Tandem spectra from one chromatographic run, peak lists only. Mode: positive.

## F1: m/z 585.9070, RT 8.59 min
vs, >50% at m/z 227.200.
m, 5-20% at m/z 86.057,89.059,133.083,199.168,228.203,309.277,525.415,583.428,584.406,585.906.
w, <5% at m/z 115.077,135.122,178.114,255.232,256.229,283.270,405.368.

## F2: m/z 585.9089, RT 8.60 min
vs, >50% at m/z 227.201.
m, 5-20% at m/z 228.204,583.413,585.917.
w, <5% at m/z 89.060,95.083,109.098,117.088,144.101,177.115,183.176,184.170,199.167,255.232,354.226,405.369,465.396,558.006.

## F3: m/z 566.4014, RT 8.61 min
vs, >50% at m/z 227.201.
m, 5-20% at m/z 89.058,133.087,183.172,199.130,228.202,282.281,283.262,309.276,310.306,311.294.
w, <5% at m/z 117.092,175.134,197.077,199.168,235.251,255.239,553.783.

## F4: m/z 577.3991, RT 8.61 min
vs, >50% at m/z 227.200.
m, 5-20% at m/z 117.090,133.083,199.169,228.203,255.228,339.326,575.380.
w, <5% at m/z 177.112,183.175,188.130,215.151,271.251,283.170,301.205,311.306,312.292,340.326.

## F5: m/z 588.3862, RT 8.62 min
vs, >50% at m/z 227.199,588.386.
m, 5-20% at m/z 115.114,117.090,171.137,175.129,199.169,228.204,255.230,585.434,585.910,586.414.
w, <5% at m/z 87.042,109.099,133.084,173.152,291.217,311.298.

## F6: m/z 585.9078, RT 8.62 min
vs, >50% at m/z 227.200.
m, 5-20% at m/z 87.045,117.090,183.171,199.170,228.202,255.234,583.420,585.906.
w, <5% at m/z 86.059,89.059,171.136,175.133,233.173,284.266,311.290,465.388,466.400.

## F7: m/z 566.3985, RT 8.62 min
vs, >50% at m/z 227.200.
m, 5-20% at m/z 89.059,199.134,228.204,282.278,283.265,309.276,310.309.
w, <5% at m/z 117.048,133.085,177.158,197.082,199.167,255.228,301.202,311.290,312.304,563.897.

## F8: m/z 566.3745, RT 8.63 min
vs, >50% at m/z 227.199.
s, 20-50% at m/z 566.374.
m, 5-20% at m/z 133.083,199.132,199.166,228.204,255.230,310.311,311.298.
w, <5% at m/z 87.046,175.131,183.172,282.281,283.264,309.277,315.242,563.900,564.387.

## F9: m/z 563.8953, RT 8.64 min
vs, >50% at m/z 227.201.
m, 5-20% at m/z 133.087,177.109,183.173,199.171,228.202,255.236,283.257,310.313,311.296,561.327,563.903.
w, <5% at m/z 87.044,89.061,102.073,282.276,339.322,355.269.

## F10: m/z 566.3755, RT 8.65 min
vs, >50% at m/z 227.200,566.372.
s, 20-50% at m/z 228.206.
m, 5-20% at m/z 87.044,117.053,133.086,199.134,255.231,283.268,309.281,310.312,311.303,564.398.
w, <5% at m/z 117.089,279.689,346.734,359.278,563.907.

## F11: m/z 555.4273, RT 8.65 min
vs, >50% at m/z 555.424.
s, 20-50% at m/z 227.199.
m, 5-20% at m/z 228.204.
w, <5% at m/z 81.030,117.089,153.160,183.168,199.165,236.145,255.226,283.296,318.329,319.053,340.338,357.252,381.337,459.268,553.406.

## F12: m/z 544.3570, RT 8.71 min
vs, >50% at m/z 544.359.
s, 20-50% at m/z 227.200.
m, 5-20% at m/z 171.135,183.170,215.157,233.167.
w, <5% at m/z 99.080,133.086,173.031,174.149,186.122,207.127,211.202,257.164,331.241,488.300,542.380,542.419.

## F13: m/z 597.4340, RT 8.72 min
vs, >50% at m/z 597.434.
w, <5% at m/z 117.091.

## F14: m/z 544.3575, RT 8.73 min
vs, >50% at m/z 544.357.
s, 20-50% at m/z 227.200.
m, 5-20% at m/z 117.086,121.101,157.125,171.140,175.130,215.157,233.180,241.198,252.261,284.237,287.001,317.238,341.322,425.328,483.370,541.405.

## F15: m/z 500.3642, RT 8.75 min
vs, >50% at m/z 227.201.
s, 20-50% at m/z 228.205.
m, 5-20% at m/z 98.101,111.115,127.147,128.061,133.088,161.063,171.139,172.137,178.120,199.166,204.130,250.181,457.274,457.347,458.358,474.390.

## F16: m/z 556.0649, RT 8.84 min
vs, >50% at m/z 553.407.
m, 5-20% at m/z 87.043,95.083,117.092,124.087,155.906,175.131,176.136,186.122,215.146,227.199,273.184,554.409,554.492.
w, <5% at m/z 133.084,204.155,383.147,553.532.

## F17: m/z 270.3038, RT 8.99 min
vs, >50% at m/z 85.101,91.055,139.108,179.204,261.254.

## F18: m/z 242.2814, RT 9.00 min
vs, >50% at m/z 242.285.
m, 5-20% at m/z 85.102.
w, <5% at m/z 123.117,186.148,239.927.

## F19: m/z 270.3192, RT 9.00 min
vs, >50% at m/z 270.315.
m, 5-20% at m/z 85.100,99.115,127.147,235.117,254.251,268.074.

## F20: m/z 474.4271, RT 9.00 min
vs, >50% at m/z 98.983.
m, 5-20% at m/z 267.169,363.173,435.362.
w, <5% at m/z 85.099,99.083,116.988,177.090,218.148,251.038,267.146,307.110,364.189,397.033,419.245,420.236,436.352,472.324.

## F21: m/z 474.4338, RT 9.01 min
vs, >50% at m/z 98.983.
s, 20-50% at m/z 474.428.
m, 5-20% at m/z 116.992,251.048,267.171,268.179,307.108,363.174,419.226,435.361,436.357,471.332.
w, <5% at m/z 98.012,284.260,336.283,420.243,471.362,472.333.

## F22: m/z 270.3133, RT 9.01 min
vs, >50% at m/z 270.311.
m, 5-20% at m/z 83.086,184.122.
w, <5% at m/z 85.099,99.117,108.043,242.831.

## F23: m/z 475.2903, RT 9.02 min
vs, >50% at m/z 98.984.
m, 5-20% at m/z 116.995,251.046,267.171,307.108,363.177,419.234,435.360,475.286.
w, <5% at m/z 121.002,194.124,283.269,419.372,420.234,436.363,473.276,473.313,473.350.

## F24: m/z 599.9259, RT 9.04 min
vs, >50% at m/z 227.200,255.231.
s, 20-50% at m/z 87.046,597.431,599.920.
m, 5-20% at m/z 117.091,133.089,175.133,177.109,193.152,199.171,228.202,233.180,256.234,261.162,350.254,553.434,597.925.

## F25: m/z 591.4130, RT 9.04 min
vs, >50% at m/z 227.199,255.233.
s, 20-50% at m/z 175.132.
m, 5-20% at m/z 81.031,87.041,161.115,228.202,233.174,256.241,309.327,310.305,311.292,315.218,371.237,475.290,485.280,588.554,589.387.

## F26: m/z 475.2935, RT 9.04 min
vs, >50% at m/z 98.984.
s, 20-50% at m/z 435.358.
m, 5-20% at m/z 116.993,267.174,307.110,363.166,419.234,473.295.
w, <5% at m/z 87.045,144.050,169.204,193.928,364.179,398.043,431.342,436.365,472.324,473.351.

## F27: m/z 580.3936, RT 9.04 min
vs, >50% at m/z 255.230,580.388.
s, 20-50% at m/z 175.134,227.200,283.258,577.906.
m, 5-20% at m/z 89.059,117.089,118.095,135.121,186.120,193.155,228.210,233.174,282.275,308.292,345.225,372.231.

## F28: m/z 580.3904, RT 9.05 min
vs, >50% at m/z 227.199,255.233,580.385.
s, 20-50% at m/z 117.089,175.133.
m, 5-20% at m/z 81.032,115.115,211.204,215.145,228.201,233.176,256.235,271.232,273.187,283.260,561.390,577.928,578.427.

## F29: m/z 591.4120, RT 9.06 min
vs, >50% at m/z 227.202,255.230.
s, 20-50% at m/z 256.233,291.217,310.306,311.290,588.553,589.377.
m, 5-20% at m/z 87.042,117.094,157.117,175.134,177.122,302.213,307.108,501.293,573.317,589.571.

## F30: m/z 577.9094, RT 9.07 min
vs, >50% at m/z 175.132,186.123,227.199,575.378.
s, 20-50% at m/z 101.099,117.088,171.138,215.139,233.175,255.231,324.283,575.420,576.392,577.901.
m, 5-20% at m/z 115.080,245.179,283.265,557.355.

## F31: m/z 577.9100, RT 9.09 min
vs, >50% at m/z 117.089,175.132,186.125,227.202,233.174,255.231.
s, 20-50% at m/z 81.030,146.115,185.118,199.170,215.146,234.181,244.167,255.152,310.313,545.365,575.375,575.415.

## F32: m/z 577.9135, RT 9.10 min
vs, >50% at m/z 117.090,175.132,255.234,575.380.
s, 20-50% at m/z 81.030,157.098,176.145,215.149,227.199,233.176,255.152,282.273,291.216,429.297,576.371.
m, 5-20% at m/z 115.075,228.198,577.905.

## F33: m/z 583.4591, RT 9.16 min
vs, >50% at m/z 583.453.
s, 20-50% at m/z 117.091,581.430.
m, 5-20% at m/z 98.981,99.080,115.078,147.111,175.131,233.226,255.224,291.219,309.201,372.263,425.305,511.369,515.043,580.391,581.096.

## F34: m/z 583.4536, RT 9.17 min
vs, >50% at m/z 581.440,583.455.
w, <5% at m/z 101.097,117.093,133.086,161.127,200.141,233.152,255.239,273.026,369.371,400.139,523.370,551.046,580.384,580.556,580.889,581.299.

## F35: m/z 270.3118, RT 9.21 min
vs, >50% at m/z 270.315.
m, 5-20% at m/z 85.100,251.197.
w, <5% at m/z 187.088,196.123.

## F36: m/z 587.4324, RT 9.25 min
vs, >50% at m/z 117.090,175.133.
s, 20-50% at m/z 146.113,233.178,584.449.
m, 5-20% at m/z 77.058,87.042,98.987,108.084,115.071,166.126,204.151,235.197,291.215,349.262,465.333,583.388,585.399.

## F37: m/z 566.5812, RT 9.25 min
vs, >50% at m/z 282.279,310.309.
s, 20-50% at m/z 311.312.
m, 5-20% at m/z 281.291,283.283,284.286,299.307,309.324,327.334.
w, <5% at m/z 109.098,211.943,282.174,300.305,310.264,312.318,328.342,547.548,564.358.

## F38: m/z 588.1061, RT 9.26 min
vs, >50% at m/z 117.090,175.133.
s, 20-50% at m/z 146.111,233.175.
m, 5-20% at m/z 115.075,118.095,137.107,215.167,251.173,291.221,309.273,350.246,393.375,465.335,475.985,568.458,585.411,585.454.

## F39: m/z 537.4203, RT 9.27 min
vs, >50% at m/z 282.278.
s, 20-50% at m/z 87.044,101.101,255.237,281.294,299.306,534.357.
m, 5-20% at m/z 161.083,173.137,198.909,225.040,300.309,327.188,348.066,367.360,397.876,506.410,507.398.

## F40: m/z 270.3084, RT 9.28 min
vs, >50% at m/z 85.100,226.180.

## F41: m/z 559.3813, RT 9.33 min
vs, >50% at m/z 124.087,559.385.
m, 5-20% at m/z 83.087,87.045,115.073,117.091,227.237,288.294,299.151,339.311,376.396,438.781,499.361,539.392,543.548,556.384,556.536,557.380.

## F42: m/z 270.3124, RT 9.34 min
vs, >50% at m/z 270.314.
w, <5% at m/z 85.100,122.102,155.142,193.117,268.190.

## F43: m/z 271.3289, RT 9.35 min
vs, >50% at m/z 96.089,156.130,212.238.

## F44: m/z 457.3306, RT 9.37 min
vs, >50% at m/z 198.073,303.266,348.234,411.232,455.340,455.410.
s, 20-50% at m/z 153.000,155.016,173.011,179.179,209.151,257.176,270.241,279.164,282.306,412.350.

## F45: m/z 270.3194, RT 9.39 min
vs, >50% at m/z 83.082,183.094,215.144.

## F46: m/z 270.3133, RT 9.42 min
vs, >50% at m/z 270.315.
w, <5% at m/z 85.101,99.113,124.083,125.097,154.130,163.144,171.083,213.128.

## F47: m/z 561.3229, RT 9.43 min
vs, >50% at m/z 559.378,561.325.
s, 20-50% at m/z 124.087,310.314.
m, 5-20% at m/z 98.983,195.099,205.163,282.277,282.319,299.309,343.186,367.264,447.319,515.320,519.257,531.396,558.865,559.518.

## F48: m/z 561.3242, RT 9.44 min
vs, >50% at m/z 124.086,559.382,561.324.
s, 20-50% at m/z 282.279,310.310.
m, 5-20% at m/z 124.064,139.075,146.108,227.199,255.241,281.346,299.300,309.331,311.295,486.130,515.314,544.128,559.277.

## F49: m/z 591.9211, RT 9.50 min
vs, >50% at m/z 227.195,255.231,589.439.
s, 20-50% at m/z 160.131,200.188,203.128,215.138,278.299,283.260,309.331,310.309,311.315,553.461,588.418,588.556,588.898,589.343,589.471.

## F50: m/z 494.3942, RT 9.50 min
vs, >50% at m/z 98.984.
m, 5-20% at m/z 98.909,99.030,155.104,267.168,435.359,436.369,478.500.
w, <5% at m/z 87.044,112.108,125.124,187.035,242.281,255.235,436.015,478.373,491.319,492.553.

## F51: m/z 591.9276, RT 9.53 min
vs, >50% at m/z 227.198,591.927.
s, 20-50% at m/z 177.115,255.234,257.915,284.266,310.303,311.286,373.270,588.561,589.366,590.357.
m, 5-20% at m/z 101.059,199.139,284.224,550.598,582.898,589.435.

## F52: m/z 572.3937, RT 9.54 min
vs, >50% at m/z 572.387.
m, 5-20% at m/z 92.903,123.115,137.106,169.847,215.135,227.203,256.236,271.156,283.255,316.693,385.221,510.532,515.137,569.317,569.941,570.423,570.568.

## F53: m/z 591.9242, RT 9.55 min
vs, >50% at m/z 117.095,227.202,255.232,283.261,311.290,588.392,589.348,590.360,591.922.
s, 20-50% at m/z 133.097,153.089,278.250,309.324,310.315,531.404,583.571,589.427,589.544.

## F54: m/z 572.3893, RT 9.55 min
vs, >50% at m/z 572.392.
m, 5-20% at m/z 175.091,255.230,283.268,569.922,570.410,570.456.
w, <5% at m/z 124.098,138.076,207.836,227.195,351.742,371.233,553.404,554.410,556.429,556.478,569.572.

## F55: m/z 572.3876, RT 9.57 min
vs, >50% at m/z 572.391.
s, 20-50% at m/z 227.198,570.411.
m, 5-20% at m/z 87.045,244.167,256.239,283.264,288.096,361.176,417.243,569.304,569.393,569.931.
w, <5% at m/z 128.850,139.145,206.139,527.358,570.502.

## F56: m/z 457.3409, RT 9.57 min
vs, >50% at m/z 457.340.
m, 5-20% at m/z 91.053,218.103,237.839,259.184,411.262,418.993,455.332.
w, <5% at m/z 235.092,443.242.

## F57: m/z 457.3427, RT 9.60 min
vs, >50% at m/z 457.345.
m, 5-20% at m/z 455.322.
w, <5% at m/z 81.071,137.007,208.926,223.119,289.145,319.797,343.089,415.232,455.215,455.497.

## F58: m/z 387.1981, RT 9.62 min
vs, >50% at m/z 387.199.
s, 20-50% at m/z 385.246.
m, 5-20% at m/z 343.205,385.300.
w, <5% at m/z 283.148.

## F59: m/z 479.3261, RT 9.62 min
vs, >50% at m/z 98.984.
s, 20-50% at m/z 435.358,479.323.
m, 5-20% at m/z 116.997,267.173,283.260.
w, <5% at m/z 97.064,140.064,175.100,241.195,268.180,284.274,311.133,312.303,316.373,437.031,476.721,477.303.

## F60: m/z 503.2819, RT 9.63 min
vs, >50% at m/z 503.280.
s, 20-50% at m/z 501.342.
m, 5-20% at m/z 87.042,133.085,139.044,299.139,311.294,313.116,399.225,414.228,435.355,457.279,458.280,501.181.
w, <5% at m/z 285.220,501.304.

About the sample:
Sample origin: Homo sapiens
Instrument: maXis impact HD
Extract: 90% ethanol-water
Method: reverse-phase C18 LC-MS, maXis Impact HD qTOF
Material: stool (fecal swab)
Data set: American Gut Phase 1 - Metabolomics
Keywords: human, stool, fecal, metabolome
MassIVE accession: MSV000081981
